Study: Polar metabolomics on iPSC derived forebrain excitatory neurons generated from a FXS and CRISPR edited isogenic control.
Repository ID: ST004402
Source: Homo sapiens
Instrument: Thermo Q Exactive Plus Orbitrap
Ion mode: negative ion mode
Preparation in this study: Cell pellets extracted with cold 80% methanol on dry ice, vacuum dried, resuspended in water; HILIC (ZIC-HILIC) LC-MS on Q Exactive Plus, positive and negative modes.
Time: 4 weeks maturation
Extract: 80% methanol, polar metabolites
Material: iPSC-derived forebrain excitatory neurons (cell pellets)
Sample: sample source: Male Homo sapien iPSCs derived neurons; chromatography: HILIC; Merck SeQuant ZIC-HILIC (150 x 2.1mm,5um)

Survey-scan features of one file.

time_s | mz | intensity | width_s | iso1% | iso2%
455 | 258.921 | 2.6e5 | 14 | - | -
456 | 286.912 | 8.9e5 | 14 | - | -
456 | 288.909 | 3.5e5 | 14 | - | -
458 | 122.071 | 7.2e5 | 12 | 8 | -
458 | 169.097 | 3.6e5 | 23 | 10 | -
458 | 166.061 | 3.1e5 | 13 | - | -
459 | 232.924 | 1.1e6 | 23 | - | -
459 | 80.964 | 6.5e5 | 23 | - | -
459 | 292.104 | 5.9e5 | 10 | 14 | -
459 | 285.046 | 5.4e5 | 15 | 6 | 4
459 | 96.921 | 3.7e5 | 23 | - | -
461 | 217.048 | 4.7e6 | 25 | - | -
461 | 92.927 | 2.8e6 | 23 | - | -
461 | 219.045 | 1.6e6 | 25 | 7 | 1
461 | 181.071 | 9.4e5 | 23 | 7 | -
461 | 78.958 | 7.3e5 | 22 | - | -
461 | 246.057 | 4.7e5 | 22 | - | -
462 | 146.866 | 7.4e5 | 10 | - | -
463 | 96.968 | 3.7e6 | 15 | - | -
463 | 130.888 | 2.9e6 | 13 | - | -
463 | 98.966 | 1.1e6 | 25 | - | -
463 | 218.051 | 3.2e5 | 23 | - | -
465 | 75.007 | 5.8e5 | 43 | - | -
465 | 118.050 | 2.9e5 | 15 | - | -
466 | 142.050 | 5.8e5 | 12 | - | -
469 | 130.888 | 3.8e6 | 6 | 11 | 42
469 | 128.891 | 3.2e6 | 17 | 13 | -
469 | 146.866 | 9.4e5 | 9 | - | -
469 | 144.869 | 9.0e5 | 17 | - | -
469 | 128.932 | 6.2e5 | 32 | - | -
471 | 96.968 | 4.0e6 | 9 | - | -
471 | 94.924 | 2.1e6 | 23 | - | -
471 | 128.034 | 1.8e6 | 17 | - | -
471 | 117.018 | 7.9e5 | 13 | 7 | -
471 | 198.954 | 3.8e5 | 23 | - | -
471 | 82.945 | 3.7e5 | 29 | - | -
471 | 148.863 | 3.6e5 | 17 | - | -
471 | 168.831 | 2.7e5 | 23 | - | -
471 | 290.088 | 2.6e5 | 13 | 13 | -
472 | 162.842 | 1.9e6 | 25 | - | -
472 | 164.839 | 1.9e6 | 23 | - | -
472 | 163.839 | 1.1e6 | 29 | - | -
472 | 165.836 | 1.0e6 | 29 | - | -
472 | 166.834 | 8.5e5 | 23 | - | -
472 | 211.973 | 4.3e5 | 4 | - | -
472 | 172.957 | 3.6e5 | 25 | - | -
472 | 167.833 | 3.5e5 | 28 | - | -
472 | 213.970 | 3.2e5 | 4 | - | -
474 | 208.934 | 1.9e6 | 7 | - | -
474 | 126.935 | 9.3e5 | 33 | - | -
474 | 210.931 | 7.8e5 | 7 | - | -
474 | 84.942 | 2.7e5 | 29 | - | -
474 | 293.176 | 3.1e5 | 14 | 18 | 2
475 | 308.099 | 2.0e6 | 7 | 11 | 2
475 | 280.104 | 3.9e5 | 8 | 12 | -
475 | 377.086 | 3.6e5 | 13 | 15 | 32
475 | 328.169 | 2.7e5 | 10 | 23 | 37
475 | 152.871 | 2.6e5 | 30 | - | -
475 | 246.922 | 5.3e5 | 10 | - | -
475 | 248.919 | 3.5e5 | 10 | - | -
475 | 275.054 | 2.5e5 | 10 | 5 | 37
477 | 215.032 | 9.7e6 | 13 | 7 | 35
477 | 132.867 | 3.0e5 | 49 | - | -
477 | 170.832 | 2.8e5 | 12 | - | -
477 | 237.124 | 6.9e5 | 39 | - | -
478 | 142.050 | 1.0e6 | 14 | 8 | -
478 | 197.807 | 3.9e5 | 9 | - | -
478 | 195.810 | 2.7e5 | 9 | - | -
479 | 176.009 | 8.0e5 | 14 | 5 | 39
479 | 89.023 | 7.0e5 | 101 | - | -
481 | 74.023 | 2.2e6 | 13 | - | -
481 | 88.039 | 4.0e5 | 6 | - | -
482 | 118.050 | 2.4e7 | 20 | 5 | -
482 | 195.050 | 1.9e6 | 16 | 7 | -
482 | 72.008 | 4.1e5 | 19 | - | -
484 | 109.040 | 8.2e5 | 7 | - | -
485 | 259.091 | 1.3e6 | 9 | 9 | 1
485 | 203.028 | 2.8e5 | 13 | - | -
487 | 298.114 | 1.4e6 | 16 | - | -
487 | 93.033 | 4.4e5 | 20 | - | -
487 | 165.040 | 3.0e5 | 19 | - | -
488 | 88.039 | 2.7e6 | 7 | - | -
488 | 271.103 | 4.4e5 | 10 | 11 | -
489 | 130.050 | 1.6e6 | 13 | 6 | -
489 | 154.061 | 8.4e5 | 7 | - | -
489 | 109.039 | 7.6e5 | 6 | - | -
489 | 171.006 | 6.1e5 | 13 | - | -
491 | 130.061 | 3.6e5 | 14 | - | -
492 | 88.039 | 3.4e6 | 12 | 3 | -
494 | 109.039 | 1.4e6 | 16 | - | -
494 | 91.029 | 7.4e5 | 37 | - | -
494 | 122.035 | 6.6e5 | 22 | - | -
494 | 121.051 | 6.4e5 | 30 | - | -
494 | 136.051 | 5.5e5 | 82 | - | -
494 | 81.044 | 3.8e5 | 24 | - | -
494 | 108.019 | 3.7e5 | 10 | - | -
494 | 123.055 | 3.1e5 | 58 | - | -
498 | 325.125 | 4.4e5 | 11 | 13 | -
498 | 112.050 | 4.4e5 | 26 | - | -
501 | 124.006 | 2.6e6 | 6 | - | -
502 | 165.018 | 1.0e6 | 9 | 9 | -
502 | 121.028 | 7.4e5 | 10 | 6 | -
502 | 230.039 | 4.7e5 | 17 | 6 | -
504 | 313.113 | 2.0e6 | 14 | 11 | 2
505 | 145.061 | 2.8e7 | 14 | 6 | -
505 | 124.006 | 3.4e6 | 7 | 3 | 5
505 | 127.050 | 2.5e6 | 14 | 6 | -
505 | 193.035 | 1.5e6 | 12 | 6 | -
506 | 540.055 | 8.3e5 | 12 | 18 | 4
506 | 662.103 | 6.3e5 | 13 | 25 | 7
506 | 292.059 | 4.1e5 | 12 | 8 | 1
507 | 154.061 | 2.1e6 | 33 | - | -
507 | 161.045 | 1.1e6 | 6 | - | -
507 | 121.040 | 4.2e5 | 20 | 7 | -
508 | 466.124 | 3.7e5 | 10 | 18 | 3
511 | 487.179 | 1.8e6 | 10 | 20 | 5
511 | 109.039 | 1.0e6 | 12 | 7 | -
511 | 118.040 | 6.4e5 | 33 | - | -
511 | 167.043 | 5.6e5 | 22 | - | -
511 | 134.035 | 5.4e5 | 107 | - | -
511 | 120.056 | 4.7e5 | 52 | - | -
511 | 81.044 | 2.8e5 | 55 | - | -
511 | 299.097 | 3.0e5 | 10 | 10 | -
513 | 131.045 | 1.1e6 | 14 | - | -
513 | 83.024 | 6.7e5 | 40 | - | -
513 | 82.028 | 4.3e5 | 53 | - | -
514 | 161.045 | 4.4e6 | 13 | 7 | 1
514 | 341.109 | 7.0e5 | 14 | 18 | 3
514 | 99.044 | 3.8e5 | 14 | - | -
514 | 473.163 | 2.9e5 | 9 | 18 | 4
514 | 113.034 | 2.6e5 | 14 | - | -
515 | 188.056 | 3.3e6 | 14 | 8 | -
515 | 89.023 | 4.6e5 | 7 | - | -
515 | 377.086 | 2.7e5 | 16 | 19 | -
517 | 132.056 | 1.5e6 | 58 | - | -
517 | 131.035 | 8.6e5 | 29 | 7 | -
517 | 121.051 | 5.6e5 | 36 | - | -
517 | 105.045 | 4.0e5 | 60 | - | -
518 | 404.105 | 3.0e5 | 16 | 19 | -
523 | 109.039 | 8.9e5 | 12 | - | -
524 | 306.077 | 2.1e6 | 10 | 10 | 5
524 | 112.039 | 4.6e5 | 6 | - | -
526 | 168.027 | 3.6e5 | 13 | - | -
527 | 174.031 | 6.8e5 | 14 | - | -
528 | 104.034 | 4.0e6 | 12 | - | -
528 | 88.039 | 3.6e6 | 7 | - | -
528 | 115.002 | 1.3e6 | 6 | - | -
528 | 131.053 | 5.7e5 | 7 | - | -
528 | 118.040 | 4.7e5 | 16 | - | -
528 | 315.081 | 3.6e5 | 9 | - | -
528 | 147.067 | 3.0e5 | 27 | - | -
529 | 343.076 | 4.4e5 | 10 | 15 | -
530 | 156.029 | 2.0e6 | 7 | 8 | -
530 | 78.958 | 2.6e5 | 7 | - | -
531 | 146.045 | 1.3e7 | 16 | 5 | -
531 | 94.979 | 2.3e6 | 59 | - | -
531 | 102.055 | 1.7e6 | 17 | 5 | -
531 | 214.048 | 1.0e6 | 13 | 6 | -
531 | 371.071 | 7.8e5 | 9 | 14 | 4
531 | 175.037 | 6.6e5 | 14 | - | -
531 | 173.966 | 3.9e5 | 11 | - | -
531 | 174.050 | 3.7e5 | 16 | - | -
533 | 130.050 | 1.3e7 | 16 | 6 | -
533 | 128.034 | 4.6e6 | 20 | 6 | 10
533 | 74.023 | 3.7e6 | 14 | 2 | -
533 | 114.018 | 3.6e6 | 11 | 5 | -
533 | 132.029 | 1.0e6 | 7 | - | -
533 | 131.035 | 5.5e5 | 4 | - | -
533 | 89.023 | 4.8e5 | 21 | - | -
533 | 92.024 | 4.6e5 | 11 | - | -
533 | 136.051 | 3.8e5 | 11 | - | -
533 | 82.040 | 2.5e5 | 7 | - | -
534 | 174.040 | 1.7e8 | 16 | 7 | 1
534 | 112.039 | 1.3e6 | 11 | 7 | -
534 | 76.969 | 6.1e5 | 104 | - | -
534 | 134.046 | 4.0e5 | 68 | - | -
537 | 78.958 | 1.9e6 | 6 | - | -
541 | 96.968 | 4.5e6 | 16 | - | -
541 | 106.040 | 3.8e6 | 14 | 6 | -
541 | 182.058 | 3.1e6 | 16 | 6 | 5
541 | 88.039 | 2.8e6 | 14 | - | -
541 | 107.035 | 2.3e6 | 14 | - | -
541 | 130.086 | 1.1e6 | 6 | - | -
541 | 145.051 | 9.8e5 | 14 | - | -
541 | 131.035 | 7.8e5 | 13 | - | -
541 | 160.060 | 5.9e5 | 13 | 7 | -
541 | 148.051 | 4.5e5 | 13 | 8 | -
541 | 122.035 | 4.5e5 | 13 | - | -
541 | 93.033 | 4.4e5 | 9 | - | -
541 | 122.984 | 4.1e5 | 9 | - | -
541 | 134.035 | 4.1e5 | 7 | - | -
541 | 163.062 | 4.0e5 | 13 | - | -
541 | 136.050 | 3.5e5 | 9 | - | -
541 | 175.062 | 2.6e5 | 14 | - | -
543 | 244.059 | 1.6e6 | 14 | 6 | 3
543 | 168.042 | 5.6e5 | 16 | - | -
543 | 95.960 | 3.2e5 | 16 | - | -
547 | 132.029 | 1.6e7 | 13 | 5 | -
548 | 109.039 | 9.4e5 | 10 | 7 | -
548 | 118.040 | 4.6e5 | 13 | - | -
548 | 130.040 | 3.8e5 | 12 | - | -
548 | 92.024 | 3.7e5 | 9 | - | -
548 | 136.050 | 3.6e5 | 6 | - | -
548 | 80.964 | 3.2e5 | 7 | - | -
553 | 117.018 | 5.7e5 | 6 | - | -
553 | 129.018 | 4.3e5 | 6 | - | -
556 | 294.083 | 8.0e5 | 9 | 11 | 3
557 | 210.028 | 1.3e6 | 12 | 5 | -
557 | 109.039 | 5.5e5 | 6 | - | -
559 | 147.029 | 2.1e6 | 14 | 5 | -
559 | 112.050 | 1.5e6 | 7 | - | -
559 | 606.075 | 1.1e6 | 10 | 21 | 5
561 | 118.050 | 4.4e5 | 13 | - | -
561 | 93.033 | 4.2e5 | 9 | - | -
561 | 80.964 | 2.9e5 | 4 | - | -
563 | 131.035 | 4.9e5 | 14 | - | -
563 | 122.035 | 3.9e5 | 7 | - | -
563 | 136.051 | 3.5e5 | 14 | - | -
563 | 134.035 | 3.2e5 | 14 | - | -
563 | 92.024 | 3.1e5 | 10 | - | -
563 | 191.019 | 3.1e5 | 25 | - | -
563 | 87.007 | 3.0e5 | 17 | - | -
563 | 90.970 | 2.7e5 | 101 | - | -
564 | 154.061 | 1.5e6 | 26 | 7 | -
566 | 173.008 | 2.9e5 | 15 | 9 | -
572 | 106.040 | 4.9e6 | 9 | 6 | 2
572 | 107.035 | 3.1e6 | 7 | 4 | -
572 | 145.051 | 1.4e6 | 9 | 8 | -
572 | 132.056 | 1.3e6 | 10 | 8 | -
572 | 109.039 | 1.2e6 | 10 | 5 | -
572 | 131.035 | 9.4e5 | 6 | - | -
572 | 91.029 | 6.7e5 | 4 | - | -
572 | 121.051 | 6.4e5 | 9 | - | -
572 | 83.024 | 6.2e5 | 6 | - | -
572 | 122.035 | 6.1e5 | 9 | - | -
572 | 157.051 | 6.1e5 | 9 | - | -
572 | 118.040 | 5.9e5 | 9 | - | -
572 | 148.051 | 5.8e5 | 9 | - | -
572 | 90.008 | 5.8e5 | 9 | - | -
572 | 163.062 | 5.6e5 | 9 | - | -
572 | 171.067 | 5.3e5 | 10 | - | -
572 | 130.040 | 5.2e5 | 9 | - | -
572 | 136.051 | 4.9e5 | 9 | - | -
572 | 134.035 | 4.8e5 | 10 | - | -
572 | 159.067 | 4.8e5 | 9 | - | -
572 | 133.051 | 4.6e5 | 9 | - | -
572 | 120.056 | 4.6e5 | 9 | - | -
572 | 92.024 | 4.2e5 | 9 | - | -
572 | 186.078 | 3.9e5 | 9 | - | -
572 | 175.062 | 3.9e5 | 9 | - | -
572 | 105.045 | 3.5e5 | 9 | - | -
572 | 150.066 | 3.5e5 | 9 | - | -
572 | 172.062 | 3.1e5 | 9 | - | -
572 | 93.008 | 3.0e5 | 9 | - | -
572 | 147.067 | 3.0e5 | 9 | - | -
572 | 189.077 | 2.6e5 | 9 | - | -
572 | 124.050 | 2.6e5 | 9 | - | -
572 | 123.055 | 2.5e5 | 16 | - | -
573 | 114.055 | 9.5e5 | 17 | - | -
573 | 116.070 | 6.5e5 | 30 | - | -
573 | 101.023 | 3.2e5 | 23 | - | -
574 | 193.035 | 1.2e7 | 13 | 7 | 1
574 | 113.023 | 8.0e5 | 20 | 5 | -
574 | 133.013 | 3.6e5 | 9 | - | -
576 | 78.958 | 3.3e6 | 6 | - | -
576 | 96.968 | 2.8e6 | 4 | - | -
576 | 395.064 | 7.1e5 | 4 | 14 | 4
576 | 93.033 | 4.2e5 | 6 | - | -
576 | 103.002 | 3.6e5 | 19 | - | -
576 | 175.024 | 3.6e5 | 25 | 7 | -
577 | 291.013 | 3.0e5 | 10 | 9 | -
579 | 140.011 | 6.8e6 | 13 | 2 | 1
580 | 98.972 | 2.9e5 | 4 | - | -
582 | 78.958 | 4.3e7 | 12 | - | -
583 | 237.988 | 9.1e5 | 13 | 4 | 3
583 | 96.965 | 4.0e5 | 6 | - | -
583 | 96.959 | 3.2e5 | 6 | - | -
585 | 98.972 | 7.2e5 | 6 | - | -
585 | 259.022 | 2.7e5 | 10 | - | -
586 | 96.968 | 8.1e7 | 9 | - | -
586 | 176.935 | 2.9e7 | 16 | - | -
586 | 158.924 | 2.6e6 | 13 | - | -
586 | 128.034 | 6.8e5 | 17 | - | -
586 | 178.939 | 4.2e5 | 20 | - | -
586 | 78.955 | 3.7e5 | 9 | - | -
586 | 174.946 | 2.7e5 | 19 | - | -
587 | 194.946 | 3.1e7 | 20 | 0 | 2
587 | 80.962 | 3.5e5 | 12 | - | -
589 | 292.924 | 2.1e6 | 30 | - | -
589 | 334.880 | 5.9e5 | 41 | - | -
589 | 96.965 | 5.8e5 | 13 | - | -
589 | 210.007 | 2.6e5 | 13 | - | -
590 | 133.013 | 8.6e6 | 13 | - | -
590 | 89.023 | 6.3e5 | 13 | - | -
590 | 83.024 | 6.3e5 | 9 | - | -
590 | 96.972 | 5.9e5 | 12 | - | -
590 | 216.928 | 5.8e5 | 77 | - | -
590 | 91.029 | 5.3e5 | 10 | - | -
590 | 82.028 | 3.1e5 | 22 | - | -
590 | 189.003 | 2.8e5 | 16 | - | -
590 | 108.019 | 2.5e5 | 6 | - | -
592 | 78.958 | 4.2e7 | 9 | - | -
592 | 414.846 | 2.6e6 | 23 | - | -
592 | 115.002 | 1.1e6 | 10 | 6 | -
592 | 109.039 | 8.7e5 | 12 | - | -
592 | 512.823 | 7.7e5 | 26 | - | -
592 | 148.051 | 3.7e5 | 17 | - | -
592 | 122.035 | 3.4e5 | 14 | - | -
592 | 390.901 | 3.3e5 | 34 | - | -
592 | 136.050 | 2.9e5 | 16 | - | -
592 | 128.932 | 2.6e5 | 141 | - | -
593 | 134.016 | 3.6e5 | 16 | - | -
593 | 74.023 | 3.4e5 | 89 | - | -
595 | 179.055 | 5.9e6 | 14 | 7 | -
596 | 161.045 | 5.5e5 | 16 | 7 | -
598 | 94.979 | 9.1e5 | 7 | - | -
598 | 445.053 | 3.1e5 | 10 | 12 | 3
599 | 96.968 | 4.5e7 | 10 | - | -
599 | 78.958 | 2.3e7 | 6 | - | -
599 | 130.086 | 8.0e5 | 6 | - | -
600 | 135.944 | 3.2e5 | 41 | - | -
600 | 120.056 | 3.1e5 | 20 | - | -
603 | 78.958 | 1.7e7 | 7 | - | -
605 | 116.070 | 6.5e5 | 160 | - | -
605 | 89.023 | 5.1e5 | 10 | - | -
605 | 109.039 | 4.6e5 | 4 | - | -
606 | 505.989 | 1.4e6 | 17 | 12 | 3
608 | 130.086 | 8.3e5 | 26 | - | -
608 | 152.985 | 6.0e5 | 13 | - | -
608 | 135.029 | 4.6e5 | 16 | - | -
609 | 96.968 | 2.4e7 | 13 | - | -
609 | 402.995 | 5.9e5 | 12 | - | -
609 | 565.048 | 1.6e6 | 12 | 17 | 5
611 | 106.040 | 5.4e6 | 76 | - | -
611 | 107.035 | 2.5e6 | 20 | 5 | -
611 | 145.051 | 1.1e6 | 17 | 8 | -
611 | 109.039 | 1.1e6 | 7 | - | -
611 | 132.056 | 9.9e5 | 13 | - | -
611 | 131.035 | 8.5e5 | 19 | 7 | -
611 | 118.040 | 5.2e5 | 39 | 6 | -
611 | 148.051 | 4.9e5 | 16 | 8 | -
611 | 122.035 | 4.8e5 | 20 | - | -
611 | 93.033 | 4.6e5 | 28 | - | -
611 | 130.040 | 4.2e5 | 20 | - | -
611 | 90.008 | 4.1e5 | 19 | - | -
611 | 92.024 | 3.8e5 | 10 | - | -
611 | 81.044 | 3.0e5 | 25 | - | -
611 | 121.040 | 2.9e5 | 70 | - | -
611 | 108.019 | 2.8e5 | 9 | - | -
614 | 78.958 | 9.4e6 | 7 | - | -
615 | 364.082 | 1.5e6 | 10 | 16 | 4
616 | 134.046 | 5.6e5 | 87 | - | -
616 | 80.964 | 3.2e5 | 79 | - | -
618 | 109.039 | 8.1e5 | 10 | - | -
618 | 314.906 | 4.6e5 | 73 | - | -
618 | 96.959 | 3.7e5 | 15 | - | -
618 | 196.894 | 3.7e5 | 63 | - | -
619 | 78.958 | 7.5e6 | 10 | - | -
622 | 128.034 | 6.1e5 | 25 | - | -
624 | 89.023 | 4.7e5 | 50 | - | -
625 | 146.045 | 2.6e5 | 15 | - | -
627 | 303.084 | 1.8e7 | 13 | 12 | 2
627 | 285.073 | 6.5e6 | 13 | 12 | 2
627 | 401.061 | 4.0e6 | 13 | 12 | 3
627 | 154.974 | 7.0e5 | 13 | - | -
627 | 459.066 | 5.1e5 | 10 | 16 | -
628 | 109.039 | 1.4e6 | 38 | - | -
628 | 83.024 | 1.1e6 | 15 | - | -
628 | 91.029 | 7.9e5 | 39 | - | -
628 | 128.034 | 6.5e5 | 6 | 6 | -
628 | 120.056 | 5.5e5 | 66 | - | -
628 | 92.024 | 5.4e5 | 58 | - | -
628 | 105.045 | 4.3e5 | 51 | - | -
628 | 81.044 | 3.6e5 | 66 | - | -
628 | 107.024 | 3.5e5 | 34 | - | -
631 | 96.968 | 8.8e6 | 10 | - | -
631 | 78.958 | 5.2e6 | 10 | - | -
635 | 96.959 | 8.4e5 | 9 | - | -
635 | 149.008 | 3.0e5 | 13 | - | -
637 | 176.935 | 2.2e6 | 19 | - | -
637 | 83.024 | 6.7e5 | 28 | - | -
638 | 289.068 | 3.9e5 | 9 | 12 | -
643 | 168.980 | 4.5e5 | 15 | - | -
643 | 254.913 | 3.8e5 | 27 | - | -
644 | 130.086 | 6.6e5 | 7 | - | -
647 | 96.968 | 7.4e6 | 20 | - | -
647 | 254.991 | 5.5e6 | 16 | - | -
647 | 134.035 | 5.6e5 | 50 | - | -
647 | 121.051 | 5.6e5 | 51 | - | -
647 | 130.040 | 4.7e5 | 32 | - | -
649 | 118.040 | 6.3e5 | 35 | 6 | -
649 | 91.029 | 6.3e5 | 13 | 6 | -
649 | 255.994 | 3.8e5 | 16 | - | -
650 | 93.033 | 4.6e5 | 31 | - | -
653 | 96.959 | 2.1e6 | 18 | - | -
653 | 88.987 | 3.6e5 | 13 | - | -
654 | 91.029 | 4.2e5 | 7 | - | -
657 | 96.959 | 5.6e6 | 4 | - | -
657 | 611.145 | 2.7e6 | 11 | 25 | 9
657 | 305.069 | 5.2e5 | 11 | - | -
